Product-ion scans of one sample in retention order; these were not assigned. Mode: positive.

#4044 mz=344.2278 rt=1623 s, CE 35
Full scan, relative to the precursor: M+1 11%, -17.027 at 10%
strong (>30%): 327.1976
medium (5-30%): 328.2835

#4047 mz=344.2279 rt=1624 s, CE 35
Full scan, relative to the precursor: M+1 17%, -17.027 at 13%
strong (>30%): 327.1741
medium (5-30%): 328.2665

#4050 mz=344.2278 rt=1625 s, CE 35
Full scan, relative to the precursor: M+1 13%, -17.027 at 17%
strong (>30%): 327.2175
medium (5-30%): 328.2877

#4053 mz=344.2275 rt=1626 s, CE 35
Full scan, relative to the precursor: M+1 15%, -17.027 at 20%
strong (>30%): 327.1561
medium (5-30%): 328.1677

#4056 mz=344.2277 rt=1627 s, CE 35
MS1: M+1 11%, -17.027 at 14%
strong (>30%): 327.1498
medium (5-30%): 328.2747

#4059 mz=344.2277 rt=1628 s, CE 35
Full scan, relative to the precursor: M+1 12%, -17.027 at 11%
strong (>30%): 327.2217
medium (5-30%): 328.1445

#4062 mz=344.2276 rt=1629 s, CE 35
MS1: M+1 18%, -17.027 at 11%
strong (>30%): 327.1794
medium (5-30%): 328.1976

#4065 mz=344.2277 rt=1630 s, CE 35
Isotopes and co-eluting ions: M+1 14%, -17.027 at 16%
strong (>30%): 327.1770
medium (5-30%): 328.1891

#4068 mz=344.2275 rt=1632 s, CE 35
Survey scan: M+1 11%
strong (>30%): 327.0919
medium (5-30%): 328.2036

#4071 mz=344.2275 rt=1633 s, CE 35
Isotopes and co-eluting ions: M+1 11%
strong (>30%): 327.1963
medium (5-30%): 328.2384

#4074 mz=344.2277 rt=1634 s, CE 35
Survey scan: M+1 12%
strong (>30%): 327.1802
medium (5-30%): 328.2193

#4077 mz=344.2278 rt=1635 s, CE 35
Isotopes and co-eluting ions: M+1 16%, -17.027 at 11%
strong (>30%): 327.1959
medium (5-30%): 328.2686

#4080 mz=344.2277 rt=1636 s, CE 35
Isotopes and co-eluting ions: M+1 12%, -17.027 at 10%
strong (>30%): 327.1940
medium (5-30%): 328.2613

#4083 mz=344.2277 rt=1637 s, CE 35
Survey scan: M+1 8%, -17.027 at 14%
strong (>30%): 327.1722
medium (5-30%): 328.1728

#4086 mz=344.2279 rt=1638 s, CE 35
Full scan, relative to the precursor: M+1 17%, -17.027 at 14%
strong (>30%): 327.1553
medium (5-30%): 328.1840

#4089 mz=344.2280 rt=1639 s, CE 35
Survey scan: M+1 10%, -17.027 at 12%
strong (>30%): 327.1176
medium (5-30%): 328.1671

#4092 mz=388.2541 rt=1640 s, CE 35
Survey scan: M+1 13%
strong (>30%): 371.1171
medium (5-30%): 372.1216

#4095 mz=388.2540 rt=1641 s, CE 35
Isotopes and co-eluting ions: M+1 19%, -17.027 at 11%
strong (>30%): 371.1295
medium (5-30%): 372.1646

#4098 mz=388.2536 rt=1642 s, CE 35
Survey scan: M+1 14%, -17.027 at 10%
strong (>30%): 371.1819
medium (5-30%): 372.2832

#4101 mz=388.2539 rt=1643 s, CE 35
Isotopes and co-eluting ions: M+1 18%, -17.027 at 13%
strong (>30%): 371.1888
medium (5-30%): 372.1915

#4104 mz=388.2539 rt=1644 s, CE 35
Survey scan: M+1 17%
strong (>30%): 371.1552
medium (5-30%): 372.2187

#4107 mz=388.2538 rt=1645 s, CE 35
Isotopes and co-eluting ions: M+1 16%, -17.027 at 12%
strong (>30%): 371.1730
medium (5-30%): 372.2431

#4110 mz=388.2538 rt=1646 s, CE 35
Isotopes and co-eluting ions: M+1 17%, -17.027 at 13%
strong (>30%): 371.1874
medium (5-30%): 372.2592

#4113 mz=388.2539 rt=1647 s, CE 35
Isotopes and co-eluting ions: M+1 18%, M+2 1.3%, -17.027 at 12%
strong (>30%): 371.1964
medium (5-30%): 372.1689

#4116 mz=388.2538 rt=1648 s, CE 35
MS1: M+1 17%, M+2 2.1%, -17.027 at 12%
strong (>30%): 371.1923
medium (5-30%): 372.2415

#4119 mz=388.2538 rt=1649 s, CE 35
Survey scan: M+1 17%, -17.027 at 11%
strong (>30%): 371.1509
medium (5-30%): 372.1619

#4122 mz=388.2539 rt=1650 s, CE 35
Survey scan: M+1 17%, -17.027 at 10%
strong (>30%): 371.2049
medium (5-30%): 372.1734

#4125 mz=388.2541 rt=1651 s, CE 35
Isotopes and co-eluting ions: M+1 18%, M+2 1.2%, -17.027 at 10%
strong (>30%): 371.1543
medium (5-30%): 372.1599

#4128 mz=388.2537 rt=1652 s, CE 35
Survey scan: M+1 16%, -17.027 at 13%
strong (>30%): 371.1852
medium (5-30%): 372.2741

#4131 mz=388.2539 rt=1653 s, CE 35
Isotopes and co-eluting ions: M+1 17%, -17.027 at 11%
strong (>30%): 371.1643
medium (5-30%): 372.2612

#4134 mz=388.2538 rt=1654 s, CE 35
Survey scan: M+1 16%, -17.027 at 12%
strong (>30%): 371.2041
medium (5-30%): 372.1423

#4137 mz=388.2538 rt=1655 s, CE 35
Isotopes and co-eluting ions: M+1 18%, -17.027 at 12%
strong (>30%): 371.1718
medium (5-30%): 372.2179

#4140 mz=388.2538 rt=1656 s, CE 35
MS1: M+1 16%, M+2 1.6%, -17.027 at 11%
strong (>30%): 371.1895
medium (5-30%): 372.2946

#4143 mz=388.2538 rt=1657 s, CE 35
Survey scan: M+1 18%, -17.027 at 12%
strong (>30%): 371.1889
medium (5-30%): 372.2837

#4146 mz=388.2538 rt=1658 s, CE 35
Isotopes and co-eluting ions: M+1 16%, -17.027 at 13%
strong (>30%): 371.1407
medium (5-30%): 372.1749

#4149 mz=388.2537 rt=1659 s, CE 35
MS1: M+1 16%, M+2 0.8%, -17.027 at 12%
strong (>30%): 371.1439
medium (5-30%): 372.1873

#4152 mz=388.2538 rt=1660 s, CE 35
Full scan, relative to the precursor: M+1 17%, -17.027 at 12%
strong (>30%): 371.1981
medium (5-30%): 372.2775

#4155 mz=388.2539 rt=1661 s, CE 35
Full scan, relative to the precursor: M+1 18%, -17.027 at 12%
strong (>30%): 371.2008
medium (5-30%): 372.1772

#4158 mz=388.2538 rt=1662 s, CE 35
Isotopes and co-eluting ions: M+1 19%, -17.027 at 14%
strong (>30%): 371.1935
medium (5-30%): 372.2744

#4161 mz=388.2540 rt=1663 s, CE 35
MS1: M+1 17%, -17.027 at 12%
strong (>30%): 371.2048
medium (5-30%): 372.2629

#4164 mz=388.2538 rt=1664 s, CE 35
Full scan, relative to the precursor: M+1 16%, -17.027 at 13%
strong (>30%): 371.1773
medium (5-30%): 372.1383

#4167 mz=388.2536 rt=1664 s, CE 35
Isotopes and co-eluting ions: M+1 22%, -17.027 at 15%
strong (>30%): 371.1829
medium (5-30%): 372.2522

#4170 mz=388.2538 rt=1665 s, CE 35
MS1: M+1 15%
strong (>30%): 371.1930
medium (5-30%): 372.2273

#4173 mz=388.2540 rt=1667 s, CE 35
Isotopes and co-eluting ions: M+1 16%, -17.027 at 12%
strong (>30%): 371.1202
medium (5-30%): 372.1637

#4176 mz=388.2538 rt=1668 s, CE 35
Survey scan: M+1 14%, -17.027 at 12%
strong (>30%): 371.1499
medium (5-30%): 372.1859

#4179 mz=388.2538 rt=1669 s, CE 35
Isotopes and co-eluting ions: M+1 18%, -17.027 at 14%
strong (>30%): 371.1591
medium (5-30%): 372.2002

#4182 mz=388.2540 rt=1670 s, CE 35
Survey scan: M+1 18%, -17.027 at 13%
strong (>30%): 371.1864
medium (5-30%): 372.1995

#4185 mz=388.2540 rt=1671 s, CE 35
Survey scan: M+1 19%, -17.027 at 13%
strong (>30%): 371.2049
medium (5-30%): 372.2691

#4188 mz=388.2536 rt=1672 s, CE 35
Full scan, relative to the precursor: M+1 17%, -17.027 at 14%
strong (>30%): 371.1700
medium (5-30%): 372.2430

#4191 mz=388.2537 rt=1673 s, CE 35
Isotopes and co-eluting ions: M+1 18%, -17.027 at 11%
strong (>30%): 371.1650
medium (5-30%): 372.1558

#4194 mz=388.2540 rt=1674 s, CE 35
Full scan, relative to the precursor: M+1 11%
strong (>30%): 371.2193
medium (5-30%): 372.1720

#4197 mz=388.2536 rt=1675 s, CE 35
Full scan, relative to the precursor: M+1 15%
strong (>30%): 371.1862
medium (5-30%): 372.1690

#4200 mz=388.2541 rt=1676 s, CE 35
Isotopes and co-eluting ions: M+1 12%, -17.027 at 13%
strong (>30%): 371.1664
medium (5-30%): 372.2188

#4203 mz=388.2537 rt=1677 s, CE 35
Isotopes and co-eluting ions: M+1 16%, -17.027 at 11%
strong (>30%): 371.1526
medium (5-30%): 372.1649

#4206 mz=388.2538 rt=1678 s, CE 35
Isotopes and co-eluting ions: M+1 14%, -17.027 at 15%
strong (>30%): 371.1618
medium (5-30%): 372.1789

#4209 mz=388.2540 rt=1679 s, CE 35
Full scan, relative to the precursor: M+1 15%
strong (>30%): 371.1653
medium (5-30%): 372.1729

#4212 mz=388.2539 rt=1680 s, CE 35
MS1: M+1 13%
strong (>30%): 371.1641
medium (5-30%): 372.1880

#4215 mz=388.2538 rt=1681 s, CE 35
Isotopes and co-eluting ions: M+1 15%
strong (>30%): 371.1314
medium (5-30%): 372.1798

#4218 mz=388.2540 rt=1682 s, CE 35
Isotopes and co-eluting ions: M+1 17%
strong (>30%): 371.1617
medium (5-30%): 372.2389

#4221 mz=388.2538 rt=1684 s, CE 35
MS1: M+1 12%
strong (>30%): 371.1930
medium (5-30%): 372.1961

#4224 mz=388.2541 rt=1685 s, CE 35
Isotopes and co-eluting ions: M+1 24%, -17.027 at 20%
strong (>30%): 371.1467
medium (5-30%): 372.2494

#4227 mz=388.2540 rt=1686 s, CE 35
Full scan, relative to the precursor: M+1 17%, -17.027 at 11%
strong (>30%): 371.1137
medium (5-30%): 372.2049

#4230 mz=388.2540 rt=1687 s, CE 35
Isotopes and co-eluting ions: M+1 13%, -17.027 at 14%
strong (>30%): 371.1554
medium (5-30%): 372.3072

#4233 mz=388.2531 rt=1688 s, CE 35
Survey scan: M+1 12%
strong (>30%): 371.2084
medium (5-30%): 372.1587

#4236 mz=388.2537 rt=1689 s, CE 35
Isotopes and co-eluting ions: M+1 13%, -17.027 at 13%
strong (>30%): 371.2114
medium (5-30%): 372.1715

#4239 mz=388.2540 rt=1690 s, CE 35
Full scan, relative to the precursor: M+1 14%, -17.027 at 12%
strong (>30%): 371.1400
medium (5-30%): 372.2726

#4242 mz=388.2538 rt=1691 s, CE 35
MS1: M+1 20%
strong (>30%): 371.1938
medium (5-30%): 372.2700

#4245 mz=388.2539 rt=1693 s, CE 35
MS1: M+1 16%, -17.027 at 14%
strong (>30%): 371.1390
medium (5-30%): 372.2563

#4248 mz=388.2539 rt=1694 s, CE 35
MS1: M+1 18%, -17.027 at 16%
strong (>30%): 371.1724
medium (5-30%): 372.2052

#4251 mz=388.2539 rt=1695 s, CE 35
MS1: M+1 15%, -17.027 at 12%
strong (>30%): 371.1779
medium (5-30%): 372.1976

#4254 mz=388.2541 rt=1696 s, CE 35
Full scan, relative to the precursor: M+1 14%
strong (>30%): 371.1067
medium (5-30%): 372.1483

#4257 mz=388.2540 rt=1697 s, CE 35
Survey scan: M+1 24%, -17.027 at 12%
strong (>30%): 371.1893
medium (5-30%): 372.1635

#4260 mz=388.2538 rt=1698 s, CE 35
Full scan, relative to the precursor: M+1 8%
strong (>30%): 371.1576
medium (5-30%): 372.2817

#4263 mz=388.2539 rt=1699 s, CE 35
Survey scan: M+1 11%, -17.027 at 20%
strong (>30%): 371.1440
medium (5-30%): 372.1828

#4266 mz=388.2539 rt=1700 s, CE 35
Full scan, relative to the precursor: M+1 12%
strong (>30%): 371.1494
medium (5-30%): 372.2911

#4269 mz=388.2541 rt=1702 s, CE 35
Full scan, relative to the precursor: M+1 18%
strong (>30%): 371.1600
medium (5-30%): 372.2684

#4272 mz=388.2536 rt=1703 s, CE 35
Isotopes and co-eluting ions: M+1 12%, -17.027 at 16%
strong (>30%): 371.1310
medium (5-30%): 372.1240

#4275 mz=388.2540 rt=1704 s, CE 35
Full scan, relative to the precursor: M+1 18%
strong (>30%): 371.1464
medium (5-30%): 372.2904

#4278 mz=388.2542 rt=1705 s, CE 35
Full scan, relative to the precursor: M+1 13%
strong (>30%): 371.1054
medium (5-30%): 372.2362

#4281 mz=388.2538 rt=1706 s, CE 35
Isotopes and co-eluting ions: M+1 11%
strong (>30%): 371.1442
medium (5-30%): 372.1943

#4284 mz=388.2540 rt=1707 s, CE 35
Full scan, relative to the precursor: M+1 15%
strong (>30%): 371.1709
medium (5-30%): 372.2440

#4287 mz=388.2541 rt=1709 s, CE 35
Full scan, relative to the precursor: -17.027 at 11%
strong (>30%): 371.1205
medium (5-30%): 372.2202

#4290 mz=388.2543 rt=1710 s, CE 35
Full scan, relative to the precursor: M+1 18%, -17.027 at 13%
strong (>30%): 371.1122
medium (5-30%): 372.2300

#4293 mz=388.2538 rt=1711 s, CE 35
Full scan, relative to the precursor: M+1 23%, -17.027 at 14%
strong (>30%): 371.1687
medium (5-30%): 372.2395

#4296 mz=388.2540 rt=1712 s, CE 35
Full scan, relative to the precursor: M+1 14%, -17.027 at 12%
strong (>30%): 371.1582
medium (5-30%): 372.1675

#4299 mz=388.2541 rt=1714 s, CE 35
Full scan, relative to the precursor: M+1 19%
strong (>30%): 371.1613
medium (5-30%): 372.2253

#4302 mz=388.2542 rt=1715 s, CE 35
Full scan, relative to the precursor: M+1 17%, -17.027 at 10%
strong (>30%): 371.1785
medium (5-30%): 372.2946

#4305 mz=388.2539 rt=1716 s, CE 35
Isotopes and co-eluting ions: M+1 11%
strong (>30%): 371.1793
medium (5-30%): 372.1963

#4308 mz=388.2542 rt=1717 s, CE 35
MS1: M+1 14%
strong (>30%): 371.1676
medium (5-30%): 372.1422

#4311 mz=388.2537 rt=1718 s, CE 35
strong (>30%): 371.1492
medium (5-30%): 372.1529

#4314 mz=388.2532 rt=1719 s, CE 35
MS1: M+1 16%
strong (>30%): 371.1403
medium (5-30%): 372.1435

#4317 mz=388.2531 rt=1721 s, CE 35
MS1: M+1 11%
strong (>30%): 371.1664
medium (5-30%): 372.1968

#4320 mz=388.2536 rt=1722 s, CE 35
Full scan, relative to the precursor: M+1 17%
strong (>30%): 371.1661
medium (5-30%): 372.2448

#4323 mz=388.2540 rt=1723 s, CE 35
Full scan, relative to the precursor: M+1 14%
strong (>30%): 371.1748
medium (5-30%): 372.1886

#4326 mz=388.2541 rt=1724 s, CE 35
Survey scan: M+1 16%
strong (>30%): 371.1844
medium (5-30%): 372.1716

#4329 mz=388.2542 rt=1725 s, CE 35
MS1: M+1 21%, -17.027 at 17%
strong (>30%): 371.1628
medium (5-30%): 372.3163

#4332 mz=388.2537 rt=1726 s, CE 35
strong (>30%): 371.1899
medium (5-30%): 372.2630

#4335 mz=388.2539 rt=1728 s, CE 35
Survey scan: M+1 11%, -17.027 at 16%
strong (>30%): 371.1795
medium (5-30%): 372.1647

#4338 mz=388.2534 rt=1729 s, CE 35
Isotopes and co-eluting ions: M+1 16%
strong (>30%): 371.1566
medium (5-30%): 372.1969

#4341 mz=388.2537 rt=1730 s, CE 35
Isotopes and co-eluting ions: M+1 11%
strong (>30%): 371.1884
medium (5-30%): 372.2678

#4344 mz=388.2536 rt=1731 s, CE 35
strong (>30%): 371.1978
medium (5-30%): 372.2653

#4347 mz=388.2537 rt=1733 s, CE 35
strong (>30%): 371.1524
medium (5-30%): 372.2895

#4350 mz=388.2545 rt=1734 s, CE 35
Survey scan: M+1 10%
strong (>30%): 371.1281
medium (5-30%): 372.2154

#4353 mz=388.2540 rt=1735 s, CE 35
strong (>30%): 371.1131
medium (5-30%): 372.2263

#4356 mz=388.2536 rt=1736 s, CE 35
strong (>30%): 371.1033
medium (5-30%): 372.1400

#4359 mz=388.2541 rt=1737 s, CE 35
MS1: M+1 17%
strong (>30%): 371.1974
medium (5-30%): 372.2404

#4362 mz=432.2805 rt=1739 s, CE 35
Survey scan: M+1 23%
strong (>30%): 415.1643
medium (5-30%): 416.3119

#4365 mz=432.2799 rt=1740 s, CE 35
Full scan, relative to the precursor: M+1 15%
strong (>30%): 415.1416
medium (5-30%): 416.1640

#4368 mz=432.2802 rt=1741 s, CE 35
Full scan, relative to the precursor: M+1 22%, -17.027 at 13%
strong (>30%): 415.1565
medium (5-30%): 416.1577

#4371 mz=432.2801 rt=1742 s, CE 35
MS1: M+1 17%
strong (>30%): 415.1474
medium (5-30%): 416.2406

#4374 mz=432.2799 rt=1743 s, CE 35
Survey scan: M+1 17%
strong (>30%): 415.1717
medium (5-30%): 416.1616

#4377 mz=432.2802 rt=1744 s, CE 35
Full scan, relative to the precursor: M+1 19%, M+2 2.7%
strong (>30%): 415.1565
medium (5-30%): 416.2616

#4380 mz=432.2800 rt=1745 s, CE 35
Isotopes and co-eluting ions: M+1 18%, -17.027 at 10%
strong (>30%): 415.1988
medium (5-30%): 416.1588

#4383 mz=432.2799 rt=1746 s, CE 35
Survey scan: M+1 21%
strong (>30%): 415.1607
medium (5-30%): 416.1675

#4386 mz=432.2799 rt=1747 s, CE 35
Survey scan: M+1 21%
strong (>30%): 415.1663
medium (5-30%): 416.1597

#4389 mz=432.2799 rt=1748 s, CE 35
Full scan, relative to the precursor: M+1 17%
strong (>30%): 415.1685
medium (5-30%): 416.1622

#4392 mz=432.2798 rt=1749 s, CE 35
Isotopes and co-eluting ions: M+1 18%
strong (>30%): 415.1183
medium (5-30%): 416.1533

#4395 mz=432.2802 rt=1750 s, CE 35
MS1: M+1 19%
strong (>30%): 415.1617
medium (5-30%): 416.2158

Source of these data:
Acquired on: LTQ-FT (Thermo Fisher Scientific)
Run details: blank injection
Data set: Lotus japonicus flower metabolite analysis
